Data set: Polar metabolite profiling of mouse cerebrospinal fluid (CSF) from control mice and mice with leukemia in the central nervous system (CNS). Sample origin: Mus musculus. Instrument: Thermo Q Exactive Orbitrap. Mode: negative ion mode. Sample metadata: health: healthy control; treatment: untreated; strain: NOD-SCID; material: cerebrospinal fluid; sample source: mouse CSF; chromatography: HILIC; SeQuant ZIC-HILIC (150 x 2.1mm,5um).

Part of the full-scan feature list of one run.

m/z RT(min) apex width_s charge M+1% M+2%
155.000 8.80 2.3e6 6 - - -
390.049 8.80 1.3e6 8 - - -
419.064 8.80 8.9e5 10 - - -
299.022 8.80 6.9e5 6 - - -
223.046 8.80 6.1e5 5 - - -
376.089 8.80 5.8e5 5 - - -
332.044 8.80 5.6e5 5 - - -
480.089 8.80 5.4e5 5 - - -
287.030 8.80 4.7e5 8 - - -
290.089 8.80 4.7e5 11 - - -
335.072 8.82 5.2e5 6 - - -
148.022 8.83 2.5e6 14 - - -
393.038 8.83 1.9e6 7 - - -
339.046 8.83 1.5e6 10 - - -
436.063 8.83 1.5e6 8 - - -
365.043 8.83 1.3e6 8 - - -
344.031 8.83 1.2e6 10 - - -
346.031 8.83 7.9e5 5 - - -
405.048 8.83 7.9e5 5 - - -
319.031 8.83 7.5e5 5 - - -
345.047 8.83 7.3e5 13 - - -
477.070 8.83 6.9e5 8 - - -
447.060 8.83 5.5e5 10 - - -
333.019 8.83 5.2e5 5 - - -
331.046 8.83 5.1e5 5 - - -
361.041 8.83 5.0e5 3 - - -
251.041 8.83 4.7e5 5 - - -
276.988 8.85 6.2e5 5 - - -
540.987 8.85 6.2e5 5 - - -
145.024 8.85 5.6e6 6 - - -
118.051 8.85 4.3e6 19 - - -
586.993 8.85 4.2e6 3 1 22 -
214.997 8.85 3.6e6 14 - - -
144.994 8.85 3.1e6 10 - - -
145.031 8.85 2.9e6 6 - - -
154.062 8.85 2.5e6 13 - - -
145.027 8.85 2.0e6 8 - - -
232.054 8.85 2.0e6 10 - - -
130.062 8.85 1.7e6 13 - - -
188.057 8.85 1.6e6 13 - - -
72.943 8.85 1.4e6 17 - - -
439.074 8.85 9.2e5 13 - - -
279.060 8.85 8.7e5 5 - - -
412.074 8.85 6.3e5 5 - - -
523.076 8.85 4.9e5 8 - - -
500.126 8.87 2.1e6 10 - - -
423.060 8.87 7.3e5 13 - - -
420.059 8.87 6.4e5 10 - - -
338.045 8.88 5.7e6 11 - - -
220.046 8.88 3.3e6 12 - - -
155.000 8.88 2.5e6 6 - - -
378.037 8.88 2.3e6 7 - - -
132.868 8.88 1.9e6 13 - - -
515.089 8.88 1.6e6 13 1 34 -
333.028 8.88 1.5e6 10 - - -
160.842 8.88 1.5e6 8 - - -
350.042 8.88 1.4e6 10 - - -
184.025 8.88 1.4e6 6 - - -
134.865 8.88 1.4e6 11 - - -
283.023 8.88 1.4e6 10 - - -
431.064 8.88 1.2e6 5 - - -
70.946 8.88 1.1e6 6 - - -
343.052 8.88 1.1e6 24 - - -
395.084 8.88 9.5e5 27 - - -
509.096 8.88 7.8e5 25 - - -
424.093 8.88 7.5e5 8 - - -
337.020 8.88 6.4e5 6 - - -
233.055 8.88 5.2e5 5 - - -
332.068 8.88 4.8e5 5 - - -
324.046 8.88 4.6e5 6 - - -
437.075 8.90 1.2e6 14 1 11 -
185.004 8.91 5.7e6 21 - - -
197.022 8.91 3.6e6 21 - - -
323.043 8.91 3.1e6 10 - - -
423.090 8.91 2.8e6 8 - - -
361.023 8.91 1.7e6 8 - - -
216.993 8.91 1.5e6 8 - - -
155.018 8.91 1.5e6 13 - - -
162.839 8.91 1.5e6 6 - - -
307.056 8.91 1.1e6 11 - - -
350.975 8.91 1.0e6 17 - - -
408.084 8.91 9.3e5 21 - - -
367.106 8.91 8.1e5 6 - - -
295.067 8.91 7.9e5 5 - - -
393.080 8.91 7.0e5 8 - - -
493.065 8.91 6.7e5 14 - - -
487.095 8.91 6.6e5 5 - - -
360.026 8.91 5.8e5 7 - - -
229.959 8.91 5.8e5 5 - - -
298.057 8.91 5.6e5 10 - - -
353.037 8.93 3.0e6 8 1 17 -
196.025 8.93 2.5e6 10 - - -
319.048 8.93 2.0e6 6 - - -
154.993 8.93 1.8e6 30 - - -
429.090 8.93 1.6e6 10 - - -
163.014 8.93 1.1e6 11 - - -
318.051 8.93 9.2e5 5 - - -
361.078 8.93 9.1e5 21 - - -
250.057 8.93 8.1e5 10 - - -
238.065 8.93 7.7e5 8 - - -
